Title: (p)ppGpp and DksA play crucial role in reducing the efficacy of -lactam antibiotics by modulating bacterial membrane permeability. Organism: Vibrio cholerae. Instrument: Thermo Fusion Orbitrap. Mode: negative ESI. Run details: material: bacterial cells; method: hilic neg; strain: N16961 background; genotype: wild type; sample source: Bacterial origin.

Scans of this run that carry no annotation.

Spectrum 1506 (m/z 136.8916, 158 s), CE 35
M/Z, relative abundance
136.891, 999
99.925, 294
93.034, 189
93.028, 184
92.025, 124
79.955, 79
79.873, 72

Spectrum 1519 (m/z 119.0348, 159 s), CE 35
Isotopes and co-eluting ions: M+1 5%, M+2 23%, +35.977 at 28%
M/Z, relative abundance
59.014, 999

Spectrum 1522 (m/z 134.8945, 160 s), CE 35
M/Z, relative abundance
92.025, 999
134.894, 296
65.014, 242
99.925, 113
66.009, 82
106.028, 25

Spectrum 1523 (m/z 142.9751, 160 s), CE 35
M/Z, relative abundance
59.014, 999

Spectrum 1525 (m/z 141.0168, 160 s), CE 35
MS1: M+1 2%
M/Z, relative abundance
59.014, 999

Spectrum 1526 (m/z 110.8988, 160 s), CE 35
M/Z, relative abundance
98.216, 999
83.230, 877
89.161, 876
70.299, 869
97.903, 857
70.565, 820
62.664, 815
78.983, 815
51.647, 805
50.650, 801
59.846, 788
75.290, 787
72.573, 750

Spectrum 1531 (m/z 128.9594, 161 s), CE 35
M/Z, relative abundance
57.034, 999
126.985, 965
77.030, 803
90.033, 801
79.958, 789

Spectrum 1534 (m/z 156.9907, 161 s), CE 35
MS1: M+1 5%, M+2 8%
M/Z, relative abundance
59.014, 999

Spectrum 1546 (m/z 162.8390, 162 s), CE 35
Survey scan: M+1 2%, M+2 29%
M/Z, relative abundance
89.024, 999
162.839, 665
143.971, 224
154.055, 174
61.988, 168
139.976, 163

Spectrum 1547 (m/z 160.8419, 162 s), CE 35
M/Z, relative abundance
160.841, 999
116.928, 775
87.055, 407
130.918, 351
112.849, 349
87.008, 299

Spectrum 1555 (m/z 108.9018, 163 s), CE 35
M/Z, relative abundance
108.902, 999
65.722, 956
77.267, 869

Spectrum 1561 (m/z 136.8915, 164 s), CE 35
M/Z, relative abundance
136.891, 999
99.925, 286
93.034, 273
93.028, 150
59.013, 146
64.015, 106

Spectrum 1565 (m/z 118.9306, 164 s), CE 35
M/Z, relative abundance
59.014, 999

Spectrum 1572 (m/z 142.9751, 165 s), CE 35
M/Z, relative abundance
59.014, 999

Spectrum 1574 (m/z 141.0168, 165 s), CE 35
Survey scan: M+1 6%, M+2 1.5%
M/Z, relative abundance
59.014, 999

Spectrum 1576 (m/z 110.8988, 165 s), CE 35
M/Z, relative abundance
87.815, 999
78.744, 913
85.468, 862
71.642, 759
84.432, 731
63.201, 729

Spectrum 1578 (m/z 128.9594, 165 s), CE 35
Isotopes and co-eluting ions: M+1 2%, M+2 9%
M/Z, relative abundance
57.231, 999
93.918, 983
121.732, 881
62.289, 842
73.428, 828
58.483, 797

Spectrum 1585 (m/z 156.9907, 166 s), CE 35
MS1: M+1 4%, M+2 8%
M/Z, relative abundance
59.014, 999

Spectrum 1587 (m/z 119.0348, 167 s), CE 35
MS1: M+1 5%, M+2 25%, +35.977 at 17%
M/Z, relative abundance
59.014, 999

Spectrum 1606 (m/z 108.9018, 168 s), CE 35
M/Z, relative abundance
90.086, 999
54.870, 915

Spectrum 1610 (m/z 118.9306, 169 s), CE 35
M/Z, relative abundance
59.014, 999

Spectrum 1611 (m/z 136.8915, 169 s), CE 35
M/Z, relative abundance
136.891, 999
99.925, 387
93.034, 242
82.114, 116
66.886, 104
105.099, 102
52.079, 99
57.971, 93

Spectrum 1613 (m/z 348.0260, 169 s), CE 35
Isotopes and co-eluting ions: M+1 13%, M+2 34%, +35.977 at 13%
M/Z, relative abundance
274.092, 999
89.024, 500
235.117, 155
84.934, 151
229.215, 146
126.040, 145
136.119, 142
116.008, 140
92.927, 129
132.035, 120

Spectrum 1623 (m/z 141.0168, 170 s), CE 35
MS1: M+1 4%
M/Z, relative abundance
59.014, 999

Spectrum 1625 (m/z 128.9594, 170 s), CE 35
M/Z, relative abundance
97.715, 999
60.412, 918
50.982, 896

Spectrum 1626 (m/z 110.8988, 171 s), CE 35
M/Z, relative abundance
51.283, 999
68.651, 883
71.837, 883
109.144, 880
65.218, 852

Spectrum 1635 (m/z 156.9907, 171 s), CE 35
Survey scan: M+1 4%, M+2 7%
M/Z, relative abundance
59.014, 999

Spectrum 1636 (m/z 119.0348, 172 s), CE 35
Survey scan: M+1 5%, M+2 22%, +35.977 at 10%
M/Z, relative abundance
59.014, 999

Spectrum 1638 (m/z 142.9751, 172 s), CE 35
M/Z, relative abundance
59.014, 999

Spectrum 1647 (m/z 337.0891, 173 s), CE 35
M/Z, relative abundance
110.899, 999
61.988, 417
158.993, 408
299.200, 391
131.084, 390
222.973, 380
107.967, 331

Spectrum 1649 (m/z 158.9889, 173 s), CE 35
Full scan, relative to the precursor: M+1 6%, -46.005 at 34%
M/Z, relative abundance
59.014, 999
61.018, 68
60.017, 41
75.008, 32
116.928, 24

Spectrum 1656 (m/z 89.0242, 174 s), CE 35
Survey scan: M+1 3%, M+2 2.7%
M/Z, relative abundance
89.024, 999
59.013, 277
84.727, 119
70.336, 112
73.225, 111
64.705, 106
54.599, 91

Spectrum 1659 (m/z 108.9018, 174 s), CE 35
M/Z, relative abundance
56.196, 999
57.215, 927
50.753, 908
67.713, 872
63.005, 861
70.073, 834

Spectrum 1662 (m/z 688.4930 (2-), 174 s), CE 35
M/Z, relative abundance
253.217, 999
255.233, 386
688.491, 306
254.220, 54
452.278, 43
281.248, 28
256.236, 25
140.011, 23
78.959, 21

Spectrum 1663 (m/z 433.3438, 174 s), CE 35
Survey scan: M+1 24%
M/Z, relative abundance
374.244, 999
59.014, 155
87.173, 23
70.484, 21
80.517, 21
397.080, 21
72.575, 20
56.592, 20

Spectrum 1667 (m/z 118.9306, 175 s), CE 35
M/Z, relative abundance
59.014, 999

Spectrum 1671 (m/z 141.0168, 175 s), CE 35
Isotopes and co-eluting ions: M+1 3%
M/Z, relative abundance
59.014, 999

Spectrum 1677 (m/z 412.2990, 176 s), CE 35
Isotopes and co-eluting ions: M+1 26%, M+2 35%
M/Z, relative abundance
161.075, 999
261.077, 929
59.013, 922
277.140, 875
398.355, 862
269.758, 811
261.288, 784
78.973, 771
181.953, 698

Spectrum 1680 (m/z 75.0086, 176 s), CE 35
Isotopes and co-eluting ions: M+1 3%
M/Z, relative abundance
75.008, 999
61.406, 100
65.545, 94
58.943, 84

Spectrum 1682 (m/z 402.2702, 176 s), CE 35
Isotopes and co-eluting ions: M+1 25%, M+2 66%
M/Z, relative abundance
59.013, 999
284.843, 860
296.673, 801
196.899, 800

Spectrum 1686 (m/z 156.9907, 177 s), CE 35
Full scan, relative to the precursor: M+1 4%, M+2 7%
M/Z, relative abundance
59.014, 999

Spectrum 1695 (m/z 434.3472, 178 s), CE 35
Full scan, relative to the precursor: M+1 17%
M/Z, relative abundance
374.244, 999
375.248, 131
255.088, 127
59.013, 80

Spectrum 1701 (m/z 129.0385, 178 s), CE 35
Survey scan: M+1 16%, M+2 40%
M/Z, relative abundance
129.038, 999
61.936, 526
104.961, 448

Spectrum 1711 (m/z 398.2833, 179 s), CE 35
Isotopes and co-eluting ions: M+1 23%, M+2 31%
M/Z, relative abundance
59.014, 999

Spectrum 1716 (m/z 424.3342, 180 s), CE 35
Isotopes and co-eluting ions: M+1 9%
M/Z, relative abundance
59.014, 999
60.017, 146
61.018, 92
60.993, 64

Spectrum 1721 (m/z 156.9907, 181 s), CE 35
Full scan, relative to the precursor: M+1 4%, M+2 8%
M/Z, relative abundance
59.014, 999

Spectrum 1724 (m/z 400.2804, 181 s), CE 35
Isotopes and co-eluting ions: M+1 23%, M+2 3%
M/Z, relative abundance
59.014, 999
61.988, 99
60.993, 80
101.050, 30
384.964, 29
329.282, 29
146.935, 28
168.802, 28
376.012, 27
139.087, 26

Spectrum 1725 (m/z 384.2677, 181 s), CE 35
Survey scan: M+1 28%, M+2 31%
M/Z, relative abundance
59.013, 999
194.778, 701
343.153, 684
164.796, 664
98.925, 621

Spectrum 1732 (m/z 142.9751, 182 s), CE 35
M/Z, relative abundance
59.014, 999
70.437, 22
62.753, 21
113.196, 21
53.599, 20

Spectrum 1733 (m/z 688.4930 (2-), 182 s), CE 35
M/Z, relative abundance
253.217, 999
688.491, 387
255.233, 374
254.220, 58
452.278, 43
281.248, 42
256.236, 34
140.011, 31
173.554, 21

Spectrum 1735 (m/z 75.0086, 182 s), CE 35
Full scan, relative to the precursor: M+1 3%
M/Z, relative abundance
75.008, 999
71.514, 382
57.320, 352

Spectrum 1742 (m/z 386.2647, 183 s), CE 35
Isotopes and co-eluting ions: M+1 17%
M/Z, relative abundance
59.013, 999
187.911, 409
108.902, 366
356.353, 318
206.196, 307

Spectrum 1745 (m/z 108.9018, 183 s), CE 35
M/Z, relative abundance
97.824, 999
86.429, 813
74.709, 782
52.950, 778
56.544, 759
53.751, 674

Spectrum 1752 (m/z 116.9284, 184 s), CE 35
M/Z, relative abundance
99.925, 999
116.928, 686
59.013, 228
110.903, 48

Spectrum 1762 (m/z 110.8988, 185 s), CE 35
M/Z, relative abundance
67.030, 999
61.382, 232
102.152, 216
69.190, 215
64.243, 211
57.339, 205
55.549, 195

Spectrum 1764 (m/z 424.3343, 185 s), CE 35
M/Z, relative abundance
59.013, 999
329.698, 359
317.928, 337
266.326, 307
216.825, 301
72.032, 273
87.971, 271

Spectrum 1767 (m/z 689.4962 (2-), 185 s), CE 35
M/Z, relative abundance
253.217, 999
254.220, 743
689.496, 642
255.233, 561
256.236, 216
173.543, 66
140.011, 59
453.281, 44
217.341, 37
139.587, 36
142.481, 34
93.925, 34
107.401, 33
81.788, 32
99.670, 32
51.150, 31
108.700, 31
148.754, 31

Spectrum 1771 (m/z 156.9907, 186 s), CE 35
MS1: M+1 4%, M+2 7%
M/Z, relative abundance
59.014, 999

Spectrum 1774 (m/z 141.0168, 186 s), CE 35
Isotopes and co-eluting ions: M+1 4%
M/Z, relative abundance
59.014, 999

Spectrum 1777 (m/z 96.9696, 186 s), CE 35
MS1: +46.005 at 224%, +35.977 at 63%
M/Z, relative abundance
60.993, 999
80.200, 156
53.188, 139
87.744, 128
61.343, 127
84.257, 125
64.618, 118
73.927, 110

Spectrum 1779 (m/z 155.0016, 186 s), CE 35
M/Z, relative abundance
59.014, 999
111.020, 65

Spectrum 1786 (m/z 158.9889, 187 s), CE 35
M/Z, relative abundance
59.014, 999
61.018, 43
116.928, 26
115.039, 21
149.989, 21

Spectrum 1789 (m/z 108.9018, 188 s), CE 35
M/Z, relative abundance
108.901, 999
83.143, 892
50.687, 866
69.600, 818
64.637, 798
97.906, 785
68.545, 784
70.825, 712

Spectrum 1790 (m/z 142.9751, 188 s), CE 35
M/Z, relative abundance
59.014, 999
80.916, 25

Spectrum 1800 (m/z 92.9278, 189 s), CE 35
M/Z, relative abundance
59.013, 999
65.014, 875
72.970, 427
65.998, 384

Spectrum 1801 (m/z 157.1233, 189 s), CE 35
M/Z, relative abundance
59.014, 999

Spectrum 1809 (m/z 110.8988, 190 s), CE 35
M/Z, relative abundance
67.030, 999
88.961, 212
96.969, 190

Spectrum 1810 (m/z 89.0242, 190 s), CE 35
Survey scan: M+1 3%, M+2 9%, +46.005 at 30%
M/Z, relative abundance
89.024, 999
70.706, 226
53.887, 223
53.820, 221
65.794, 221
84.505, 216
54.603, 203
83.977, 203

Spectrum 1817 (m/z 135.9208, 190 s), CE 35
M/Z, relative abundance
61.988, 999
75.008, 217
78.043, 111
70.968, 107
76.104, 106
73.092, 97

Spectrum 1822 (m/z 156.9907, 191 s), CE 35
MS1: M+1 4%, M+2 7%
M/Z, relative abundance
59.014, 999

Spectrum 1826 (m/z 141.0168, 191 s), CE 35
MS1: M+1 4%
M/Z, relative abundance
59.014, 999

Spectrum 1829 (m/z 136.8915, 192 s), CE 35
M/Z, relative abundance
136.891, 999
99.925, 325
61.988, 130
101.924, 120
93.034, 117
89.883, 116
89.879, 103

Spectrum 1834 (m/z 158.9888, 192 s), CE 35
M/Z, relative abundance
59.014, 999
61.018, 67
116.928, 35
60.017, 34

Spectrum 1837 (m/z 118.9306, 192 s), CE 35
M/Z, relative abundance
59.014, 999
